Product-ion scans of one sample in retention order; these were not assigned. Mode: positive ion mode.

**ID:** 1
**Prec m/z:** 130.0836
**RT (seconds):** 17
ProductMz             Relative intensity
84.0392               4
84.0763               37
130.0838              100
//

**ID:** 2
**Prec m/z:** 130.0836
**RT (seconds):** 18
ProductMz             Relative intensity
84.0400               5
84.0748               31
85.0228               1
85.0606               3
130.0831              100
//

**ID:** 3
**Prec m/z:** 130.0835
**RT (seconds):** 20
ProductMz             Relative intensity
78.9940               6
84.0394               16
84.0752               32
86.0912               6
102.0599              6
130.0827              100
//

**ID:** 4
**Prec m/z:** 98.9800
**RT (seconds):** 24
ProductMz             Relative intensity
96.5279               12
97.0240               13
98.9803               100
//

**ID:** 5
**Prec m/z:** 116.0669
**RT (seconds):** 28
ProductMz             Relative intensity
75.0210               31
91.9434               6
92.9422               6
93.0314               30
102.0322              7
116.0674              100
//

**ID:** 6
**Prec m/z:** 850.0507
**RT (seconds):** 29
ProductMz             Relative intensity
157.0495              8
227.9285              11
232.9069              10
237.9654              12
246.9101              8
288.9733              14
289.0915              8
319.9382              10
323.0743              8
339.9226              11
362.8159              12
365.1147              12
395.0916              16
402.1219              11
452.9261              10
473.9355              11
476.7380              9
481.9307              9
535.8143              14
538.9508              13
543.9681              21
610.8912              14
619.1820              10
626.7859              13
633.8282              14
639.3240              9
675.9609              9
676.0151              10
719.0581              10
748.1286              9
779.8887              10
790.9663              8
807.5170              11
807.9204              12
807.9982              100
809.0071              28
//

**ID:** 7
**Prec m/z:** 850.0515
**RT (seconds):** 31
ProductMz             Relative intensity
216.9776              13
245.9449              12
248.9166              15
251.7153              9
254.9645              10
294.9240              11
297.9329              8
303.0584              9
334.1462              19
359.9344              10
419.9818              9
431.9659              11
432.9489              9
435.0372              12
439.0628              8
451.9526              11
480.0217              11
480.8665              6
507.9377              6
529.1583              6
533.9784              9
561.8970              6
562.9413              6
563.9708              13
635.0718              9
654.9641              7
657.1202              5
675.9820              18
676.9196              7
694.0068              14
788.9859              8
808.0014              100
809.0041              31
809.9973              8
850.0551              7
//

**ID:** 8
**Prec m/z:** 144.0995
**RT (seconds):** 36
ProductMz             Relative intensity
84.9552               11
98.1017               9
105.0341              12
108.0404              11
115.9976              7
116.0654              8
117.9774              9
144.0994              100
//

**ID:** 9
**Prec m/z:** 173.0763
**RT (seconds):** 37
ProductMz             Relative intensity
84.9556               6
101.0215              9
125.9759              5
130.9643              5
136.9326              6
145.0033              8
148.9675              4
162.0345              6
171.0405              9
173.0773              100
//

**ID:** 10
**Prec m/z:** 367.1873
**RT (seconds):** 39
ProductMz             Relative intensity
117.0350              9
117.0492              11
145.0499              11
160.0731              19
177.0041              11
186.9851              5
204.0855              9
204.8734              11
221.0670              6
226.8961              11
230.9988              6
234.9882              7
235.9928              7
275.8896              11
280.8712              9
287.9322              9
305.9748              8
322.1295              6
324.9843              9
325.0851              6
352.8641              9
365.0752              6
365.1208              5
367.1893              100
//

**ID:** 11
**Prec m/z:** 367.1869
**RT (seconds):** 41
ProductMz             Relative intensity
160.0706              34
161.0736              7
177.0573              4
226.9305              4
243.0857              5
250.0106              6
267.8893              5
322.0622              6
322.1292              22
323.1354              5
367.1890              100
//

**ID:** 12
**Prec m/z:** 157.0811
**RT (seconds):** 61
ProductMz             Relative intensity
88.9508               10
107.9490              7
113.9692              17
124.9987              10
128.9389              6
141.0886              9
151.9580              7
152.0189              11
157.0830              100
//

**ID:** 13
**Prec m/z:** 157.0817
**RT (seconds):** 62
ProductMz             Relative intensity
98.9841               7
106.9887              6
112.0253              8
125.9615              11
141.9578              8
142.9613              11
150.9706              17
157.0810              100
//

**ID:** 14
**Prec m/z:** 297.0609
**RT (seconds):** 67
ProductMz             Relative intensity
86.0955               12
105.0076              11
105.0301              100
106.0311              8
119.0666              9
120.0359              6
153.0958              8
156.0038              6
203.9360              6
247.0896              6
254.1578              7
263.8837              4
279.0505              8
281.1390              8
291.2849              7
//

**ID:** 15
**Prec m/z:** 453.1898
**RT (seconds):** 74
ProductMz             Relative intensity
105.0399              9
123.1066              11
127.0687              9
131.0638              11
144.0757              11
147.0436              12
160.0783              31
170.0500              12
176.9264              9
176.9864              9
177.0418              11
189.0374              7
195.0672              11
202.9935              13
206.1185              10
207.0434              11
234.9872              14
239.1664              10
246.0064              11
251.0443              6
277.0133              10
284.0166              6
294.1495              17
297.0361              10
311.0307              21
317.1029              8
318.1031              8
336.9948              8
337.0613              10
341.8492              6
345.0363              6
385.0116              8
429.0195              9
447.0641              7
451.1482              9
453.1960              100
//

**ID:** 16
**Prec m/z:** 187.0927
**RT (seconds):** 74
ProductMz             Relative intensity
112.0166              4
117.9336              5
127.0749              5
128.9439              9
135.9388              9
137.0249              5
138.0261              7
142.0613              6
144.0445              7
146.0568              9
160.0658              5
163.0285              4
163.9377              14
167.0234              6
175.1018              7
176.0219              9
181.1236              7
187.0950              100
//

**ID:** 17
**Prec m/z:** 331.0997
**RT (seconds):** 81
ProductMz             Relative intensity
86.0904               10
101.0214              15
105.0007              10
105.0279              100
108.9576              9
109.0181              10
127.0337              9
140.0376              14
147.0284              10
149.0588              14
151.1193              17
167.0685              8
191.0665              13
195.0757              10
201.0779              8
203.0670              13
211.0255              10
215.1214              10
219.0619              9
221.1196              13
233.0817              17
233.1359              9
247.1834              8
251.0536              10
251.0831              10
259.1332              9
261.1468              11
275.1009              10
279.0532              9
287.1103              12
297.0633              45
299.1233              12
311.1228              31
312.1186              10
319.2076              13
331.0995              73
//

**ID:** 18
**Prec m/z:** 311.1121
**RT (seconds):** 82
ProductMz             Relative intensity
84.9555               11
85.0497               16
91.0482               100
129.0185              10
130.0827              11
131.0474              10
145.0581              13
147.0272              13
149.0157              8
151.0762              11
154.9808              9
175.0541              9
177.0523              8
181.0825              14
183.1051              14
196.0477              8
202.0226              6
207.0685              12
207.1115              8
208.0721              12
209.0424              7
217.0719              8
219.0726              9
221.0779              11
240.0783              9
263.0844              8
269.1499              8
293.1035              11
295.0150              10
309.0922              7
309.1540              9
//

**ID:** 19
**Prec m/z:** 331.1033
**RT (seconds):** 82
ProductMz             Relative intensity
77.0330               5
101.0186              3
105.0303              100
123.0318              15
123.0907              5
129.0191              5
142.9971              4
145.0521              6
147.0249              4
149.0198              5
149.0586              14
151.1054              7
175.0337              5
177.0535              4
177.0838              4
193.0295              6
201.0573              5
201.0891              4
207.0620              4
209.0392              7
227.0270              4
232.9642              6
243.0125              6
243.1635              4
259.0152              6
264.8792              5
265.0668              4
269.1402              4
279.0480              7
287.1129              4
297.0607              13
298.0646              11
298.0987              3
311.1062              7
312.1364              9
331.0989              21
//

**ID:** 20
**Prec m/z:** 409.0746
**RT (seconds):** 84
ProductMz             Relative intensity
116.0669              3
129.0164              4
136.0554              13
145.0272              7
147.0426              7
149.0562              3
159.1042              4
169.0957              3
177.0567              15
179.0660              4
182.9739              4
199.0303              15
200.0345              5
213.1175              6
215.0053              5
224.9969              4
232.9636              4
233.0264              29
235.0632              4
252.9973              5
267.0013              4
271.0515              5
321.0095              3
323.9944              3
325.0860              4
354.0613              5
354.1242              4
367.1035              4
368.1082              4
368.9834              5
386.9943              6
388.0789              4
391.1498              3
401.0737              5
407.1621              7
409.0778              100
//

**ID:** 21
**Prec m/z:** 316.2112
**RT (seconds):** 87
ProductMz             Relative intensity
100.0384              7
103.0398              7
105.0290              9
107.0811              7
115.0389              6
135.1060              6
147.0247              7
149.0558              11
154.0959              12
157.0223              9
157.1196              6
159.0669              22
160.9950              5
176.0951              15
181.1326              6
199.1821              6
216.1245              55
217.1281              8
235.1133              5
247.0619              4
254.0470              4
260.1523              4
261.1316              5
279.0515              6
293.1706              7
294.9612              5
297.1421              5
308.9112              5
314.3340              3
316.2113              100
//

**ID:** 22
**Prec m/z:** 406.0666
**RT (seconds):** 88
ProductMz             Relative intensity
145.0254              21
146.0276              5
165.9729              4
173.1340              3
177.0536              100
178.0506              13
233.0335              5
248.9983              3
249.0672              5
273.0997              5
314.9188              3
//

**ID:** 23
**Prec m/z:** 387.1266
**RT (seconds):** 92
ProductMz             Relative intensity
117.0280              4
125.0881              3
134.0354              3
145.0270              12
146.0265              5
149.0582              4
177.0528              100
178.0593              9
301.1257              3
385.1616              6
387.1236              14
//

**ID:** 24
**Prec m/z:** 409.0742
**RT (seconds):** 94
ProductMz             Relative intensity
105.0294              85
117.0409              18
122.0927              16
132.9583              16
145.0238              27
145.0492              18
149.0578              20
156.0999              20
157.0636              25
177.0492              91
187.1471              28
199.0352              72
233.0276              100
233.0580              20
239.0242              17
241.0369              16
248.0708              15
255.1102              20
256.0260              20
259.1115              40
259.2180              19
260.1099              20
261.1140              63
277.1179              15
279.1281              15
292.9767              24
297.0053              15
304.9645              21
325.0033              15
332.1583              15
334.0449              21
349.0135              16
371.0289              15
379.1027              21
380.0011              28
407.1645              72
//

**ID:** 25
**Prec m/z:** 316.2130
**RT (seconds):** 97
ProductMz             Relative intensity
84.0699               4
95.0388               3
102.0869              39
103.0388              3
105.0292              100
106.0308              4
119.0274              3
123.0394              8
123.0959              3
123.1138              6
149.0724              4
163.0467              4
165.0366              6
183.0347              6
184.1737              3
219.0171              3
251.0495              4
252.0625              4
255.0853              5
296.0347              3
314.1679              3
316.2121              47
//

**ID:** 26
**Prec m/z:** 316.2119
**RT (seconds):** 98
ProductMz             Relative intensity
101.0203              8
102.0875              49
103.0579              10
105.0308              100
116.0658              8
119.0283              8
123.0357              25
123.1087              12
124.1149              5
129.0169              9
134.0337              14
147.0225              19
149.0096              6
149.0561              22
151.1166              7
177.0646              11
185.0595              10
205.0763              6
251.0567              11
285.0627              11
295.0567              10
297.0768              15
304.0642              11
316.2120              34
//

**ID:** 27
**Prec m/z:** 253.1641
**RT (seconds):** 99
ProductMz             Relative intensity
84.9576               11
86.9693               11
103.0718              10
105.0279              15
117.0290              15
121.0607              11
134.0342              26
134.9933              10
142.9988              10
145.0231              15
149.0558              8
149.0704              9
158.9906              14
159.0067              9
159.9985              9
166.9871              14
175.0992              11
177.0535              100
177.1106              13
181.9910              8
193.0136              13
211.0059              10
212.0127              11
212.9659              11
221.1447              9
222.0437              5
231.1144              5
248.9932              13
249.0054              15
253.1661              9
//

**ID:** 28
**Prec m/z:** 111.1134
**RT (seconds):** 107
ProductMz             Relative intensity
83.0799               7
88.0012               11
96.0022               6
106.0129              10
111.1139              100
//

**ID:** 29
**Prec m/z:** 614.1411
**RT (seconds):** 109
ProductMz             Relative intensity
157.0539              37
175.0372              34
201.0075              39
217.0473              39
233.0683              36
253.1148              31
271.0787              34
297.0724              36
315.2595              36
345.0719              37
347.0694              91
355.1164              36
359.0717              44
379.0496              31
379.0833              40
387.0493              56
401.0536              46
404.0723              31
427.1141              31
433.0908              36
441.0478              33
457.1630              40
462.0984              31
479.0947              100
497.1178              97
511.1169              34
527.1243              51
543.0726              46
573.0867              41
577.1393              46
577.2000              33
578.1478              36
581.1383              64
595.1668              56
599.1422              84
600.1373              57
//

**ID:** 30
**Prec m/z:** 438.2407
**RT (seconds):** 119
ProductMz             Relative intensity
81.0675               16
85.0585               24
87.0434               20
120.0754              20
137.1232              7
141.0874              16
153.1258              13
193.0415              20
194.1453              14
243.1363              9
255.0655              8
261.1521              10
275.1374              16
277.1614              17
295.0903              18
315.8127              11
348.1627              12
349.1433              13
383.1664              12
391.9025              16
401.9775              10
411.9011              11
416.2309              15
418.1324              10
419.2545              11
423.1766              24
423.2179              10
428.6870              18
431.1049              12
435.2318              14
435.7838              23
436.1093              13
438.2397              100
//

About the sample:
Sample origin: Citrus sinensis
Instrument: maXis 4G
Sample: extract: ethanol (100%); material: leaf
Study: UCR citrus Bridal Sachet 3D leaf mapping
